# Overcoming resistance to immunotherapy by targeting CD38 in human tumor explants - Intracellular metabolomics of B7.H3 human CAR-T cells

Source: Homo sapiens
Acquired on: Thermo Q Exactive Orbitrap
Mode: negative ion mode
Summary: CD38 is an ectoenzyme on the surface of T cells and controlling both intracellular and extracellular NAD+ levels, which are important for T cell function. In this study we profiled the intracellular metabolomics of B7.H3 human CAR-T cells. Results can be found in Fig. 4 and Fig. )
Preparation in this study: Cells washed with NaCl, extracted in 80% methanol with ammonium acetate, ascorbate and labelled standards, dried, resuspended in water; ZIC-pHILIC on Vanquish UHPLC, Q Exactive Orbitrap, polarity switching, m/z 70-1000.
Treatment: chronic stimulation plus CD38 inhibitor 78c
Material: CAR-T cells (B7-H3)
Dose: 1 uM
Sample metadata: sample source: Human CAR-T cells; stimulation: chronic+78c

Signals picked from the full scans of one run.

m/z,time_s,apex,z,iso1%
327.047,596,1.0e6,1,12
265.056,596,4.6e5,-,-
364.985,596,4.2e5,-,-
162.040,596,4.2e5,-,-
232.046,596,2.3e5,-,-
271.057,596,1.7e5,-,-
189.040,597,6.0e5,-,-
288.949,597,3.6e5,-,-
342.960,597,2.1e5,-,-
182.009,597,2.0e5,-,-
282.993,597,1.8e5,-,-
301.065,599,3.2e5,-,-
480.183,599,3.2e5,-,-
274.056,599,2.6e5,-,-
210.972,599,2.3e5,-,-
243.048,599,2.2e5,-,-
225.051,599,2.1e5,-,-
194.905,599,2.0e5,-,-
407.083,599,2.0e5,-,-
300.049,599,1.7e5,-,-
292.060,601,4.1e5,-,-
188.067,601,3.2e5,-,-
335.062,601,2.8e5,-,-
459.007,601,2.5e5,-,-
92.047,601,1.9e5,-,-
154.012,602,7.2e5,-,-
474.146,602,5.0e5,1,20
88.040,602,4.8e5,-,-
287.049,602,4.3e5,-,-
159.022,602,3.9e5,-,-
136.037,602,3.5e5,-,-
193.061,602,2.4e5,-,-
411.058,602,1.9e5,-,-
272.041,602,1.9e5,-,-
334.125,602,1.7e5,-,-
479.156,603,3.0e5,-,-
213.001,603,2.2e5,-,-
212.020,604,4.1e5,-,-
181.014,604,2.2e5,-,-
363.033,606,1.1e6,1,10
248.983,606,3.6e5,-,-
243.025,606,2.4e5,-,-
324.086,606,2.4e5,-,-
477.069,606,2.3e5,-,-
326.961,606,1.8e5,-,-
118.051,606,1.8e5,-,-
221.066,607,4.7e5,-,-
192.988,607,2.8e5,-,-
319.030,607,2.3e5,-,-
179.056,607,2.3e5,-,-
335.090,607,2.2e5,-,-
333.074,607,2.2e5,-,-
306.063,607,1.9e5,-,-
178.035,607,1.9e5,-,-
346.056,607,1.8e5,-,-
513.123,607,1.7e5,-,-
259.056,608,9.0e5,1,10
247.093,608,8.9e5,1,9
533.135,608,8.0e5,1,21
395.063,608,5.6e5,-,-
358.052,608,4.3e5,-,-
336.071,608,3.7e5,-,-
102.019,608,3.7e5,-,-
283.066,608,3.3e5,-,-
271.104,608,3.2e5,-,-
289.020,608,3.0e5,-,-
221.030,608,2.1e5,-,-
336.109,609,1.3e6,-,-
506.172,609,1.3e6,1,21
381.030,609,3.1e5,-,-
164.049,609,3.1e5,-,-
514.158,609,3.0e5,-,-
291.035,609,2.9e5,-,-
338.090,609,1.9e5,-,-
256.046,610,7.4e5,-,-
291.083,610,3.9e5,-,-
226.030,610,2.3e5,-,-
199.024,611,4.7e5,-,-
461.074,611,1.9e5,-,-
551.145,611,1.8e5,-,-
218.030,613,1.3e6,-,-
346.007,613,1.2e6,1,15
127.999,613,7.3e5,-,-
338.021,613,5.0e5,-,-
442.962,613,3.7e5,-,-
487.099,613,3.3e5,-,-
279.083,613,2.9e5,-,-
166.998,613,2.3e5,-,-
428.026,613,1.9e5,-,-
469.083,613,1.9e5,-,-
96.977,614,7.8e5,-,-
345.011,614,3.7e5,-,-
373.084,614,3.5e5,-,-
227.019,614,2.8e5,-,-
248.038,614,2.2e5,-,-
193.035,614,2.1e5,-,-
277.943,614,1.9e5,-,-
284.973,614,1.7e5,-,-
302.051,615,3.8e5,-,-
329.120,615,3.8e5,-,-
538.147,615,2.9e5,-,-
455.075,615,1.8e5,-,-
269.029,615,1.7e5,-,-
190.052,616,4.2e5,-,-
202.012,616,2.7e5,-,-
367.076,616,2.3e5,-,-
165.053,616,2.3e5,-,-
276.072,616,1.7e5,-,-
301.067,617,1.1e6,1,16
363.073,617,9.0e5,-,-
267.033,617,5.6e5,-,-
164.063,617,4.0e5,-,-
359.087,617,2.3e5,-,-
389.057,617,2.1e5,-,-
565.111,617,2.0e5,-,-
381.069,617,1.9e5,-,-
279.035,617,1.9e5,-,-
317.050,617,1.8e5,-,-
219.050,618,1.0e6,1,9
378.065,618,7.8e5,1,21
316.065,618,6.9e5,-,-
202.035,618,4.1e5,-,-
396.076,618,3.9e5,-,-
371.046,618,3.9e5,-,-
302.533,618,3.7e5,-,-
355.051,618,3.4e5,-,-
98.025,618,3.3e5,-,-
318.094,618,2.8e5,-,-
189.051,618,2.2e5,-,-
613.141,618,1.9e5,-,-
368.062,618,1.6e5,-,-
95.980,620,1.2e6,-,-
196.025,620,5.0e5,-,-
339.056,620,4.4e5,-,-
298.054,620,2.0e5,-,-
228.051,621,7.9e5,1,12
381.083,621,4.1e5,-,-
340.026,621,2.8e5,-,-
446.074,622,3.2e5,-,-
246.109,623,3.2e5,-,-
147.034,624,3.4e5,-,-
231.050,624,2.1e5,-,-
361.021,624,1.8e5,-,-
361.039,625,6.9e5,-,-
336.105,626,1.0e6,-,-
211.034,626,3.5e5,-,-
181.061,626,2.9e5,-,-
204.999,626,2.2e5,-,-
436.053,626,1.9e5,-,-
327.046,626,1.7e5,-,-
164.980,626,1.6e5,-,-
191.010,628,6.6e5,-,-
147.023,628,4.4e5,-,-
251.017,628,3.9e5,-,-
129.014,628,3.0e5,-,-
343.041,628,2.6e5,-,-
171.139,628,1.7e5,-,-
151.051,629,3.3e5,-,-
362.041,629,3.1e5,-,-
168.954,629,2.4e5,-,-
209.019,629,1.8e5,-,-
283.057,629,1.8e5,-,-
293.012,629,1.8e5,-,-
313.003,630,8.6e5,-,-
443.013,630,8.5e5,1,20
347.042,630,8.2e5,1,14
363.037,630,8.1e5,-,-
213.001,630,5.0e5,-,-
455.084,630,4.5e5,-,-
144.006,630,4.4e5,-,-
637.049,630,4.0e5,-,-
250.986,630,3.5e5,-,-
208.046,630,3.2e5,-,-
418.043,630,2.4e5,-,-
461.023,630,2.3e5,-,-
83.014,631,1.5e6,1,5
425.003,631,1.3e6,1,18
405.028,631,1.2e6,-,-
343.028,631,1.1e6,1,22
130.998,631,8.2e5,-,-
505.030,631,7.8e5,1,23
293.996,631,6.1e5,-,-
365.053,631,5.6e5,1,19
502.979,631,4.4e5,-,-
216.019,631,4.4e5,-,-
319.047,631,3.5e5,-,-
520.990,631,3.5e5,-,-
306.968,631,3.1e5,-,-
301.017,631,2.9e5,-,-
523.040,631,2.5e5,-,-
439.012,631,2.4e5,-,-
513.016,631,2.0e5,-,-
199.170,631,2.0e5,-,-
519.073,631,2.0e5,-,-
528.131,631,1.9e5,-,-
413.014,631,1.9e5,-,-
346.046,631,1.7e5,-,-
217.016,632,1.5e6,1,11
487.019,632,1.3e6,1,24
71.014,632,1.2e6,-,-
